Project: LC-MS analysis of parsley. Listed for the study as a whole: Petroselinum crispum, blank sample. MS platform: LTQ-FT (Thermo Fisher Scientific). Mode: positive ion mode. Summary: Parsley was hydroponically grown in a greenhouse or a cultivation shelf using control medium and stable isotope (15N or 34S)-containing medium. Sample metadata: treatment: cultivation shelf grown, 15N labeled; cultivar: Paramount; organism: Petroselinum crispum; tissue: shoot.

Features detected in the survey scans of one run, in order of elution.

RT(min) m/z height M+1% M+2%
28.08 321.1304 3.9e4 - -
28.19 880.2509 8.7e4 66 -
28.19 457.1896 6.0e4 - -
28.19 593.2078 3.6e4 - -
28.19 543.1476 3.0e4 - -
28.24 1090.4250 1.9e5 74 -
28.24 559.1940 1.9e5 50 -
28.24 577.2691 1.8e5 26 -
28.24 731.2944 1.7e5 33 -
28.24 841.3531 1.6e5 - -
28.24 1116.3734 1.6e5 46 -
28.24 427.1440 1.5e5 19 -
28.24 912.8444 1.4e5 - -
28.24 762.2238 1.3e5 - -
28.24 751.2834 1.3e5 - -
28.24 223.1174 1.2e5 - -
28.24 377.1412 1.0e5 20 -
28.24 905.3598 1.0e5 60 -
28.24 1080.4949 9.7e4 - -
28.24 898.3674 9.6e4 73 -
28.24 735.7693 9.6e4 - -
28.24 259.0810 8.2e4 - -
28.24 733.2657 8.1e4 - -
28.24 551.2098 7.9e4 - -
28.24 1087.4231 7.8e4 43 -
28.24 382.1183 7.6e4 37 -
28.24 614.3378 6.9e4 - -
28.24 1267.4980 6.7e4 - -
28.24 517.2122 6.5e4 - -
28.24 851.2965 6.4e4 - -
28.24 728.7842 6.3e4 - -
28.24 858.3834 5.8e4 - -
28.24 519.2128 5.5e4 - -
28.24 504.2294 5.5e4 - -
28.24 721.2945 5.5e4 - -
28.24 649.2564 5.3e4 - -
28.24 754.3671 5.2e4 - -
28.24 809.2348 4.9e4 - -
28.24 445.2266 4.4e4 - -
28.24 516.9734 3.2e4 - -
28.24 723.2901 3.1e4 - -
28.24 673.2200 2.8e4 - -
28.24 368.6046 2.4e4 - -
28.24 1125.8767 2.3e4 - -
28.28 374.1330 4.9e4 - -
28.31 520.2385 6.1e4 - -
28.31 1124.1031 2.4e4 - -
28.35 342.2117 2.8e4 - -
28.40 469.1827 4.4e4 - -
28.40 310.1854 2.0e4 - -
28.45 431.2041 9.1e4 20 -
28.45 639.2613 7.8e4 - -
28.45 473.1852 7.6e4 - -
28.45 419.1675 7.4e4 - -
28.45 513.2449 6.7e4 - -
28.45 490.2122 5.9e4 - -
28.45 511.1412 5.6e4 - -
28.45 531.2568 4.8e4 - -
28.51 601.2267 2.5e4 - -
28.59 551.2454 6.8e4 - -
28.59 457.1898 5.3e4 - -
28.59 474.1825 3.0e4 - -
28.63 628.2455 2.6e4 - -
28.69 383.1669 7.9e4 - -
28.69 672.2710 6.4e4 - -
28.69 339.1277 2.4e4 - -
28.69 411.1076 2.3e4 - -
28.74 883.2890 1.9e5 - -
28.74 479.1027 1.9e5 - -
28.74 611.1785 1.5e5 - -
28.74 231.0498 1.5e5 - -
28.74 340.1596 1.4e5 - -
28.74 643.1147 1.3e5 28 -
28.74 571.1864 1.2e5 - -
28.74 317.0839 1.0e5 - -
28.74 616.1569 9.2e4 - -
28.74 469.1093 8.0e4 - -
28.74 461.0978 7.4e4 - -
28.74 763.7048 5.8e4 - -
28.74 613.1511 4.9e4 - -
28.74 515.1221 4.6e4 - -
28.74 631.1626 4.3e4 - -
28.74 921.2468 4.1e4 - -
28.74 677.0217 3.5e4 - -
28.74 365.0645 3.0e4 - -
28.74 675.7516 2.9e4 - -
28.74 503.1959 2.3e4 - -
28.74 615.6565 2.1e4 - -
28.78 907.2492 1.6e5 36 -
28.78 642.1078 1.5e5 - -
28.78 390.0470 6.5e4 - -
28.78 290.0868 4.9e4 - -
28.78 776.1637 4.7e4 - -
28.78 967.4189 4.3e4 - -
28.78 518.8375 2.8e4 - -
28.78 719.1418 2.7e4 - -
28.83 777.1573 1.7e5 33 20
28.83 750.2063 4.7e4 - -
28.83 964.8286 4.2e4 - -
28.88 460.1806 8.8e4 - -
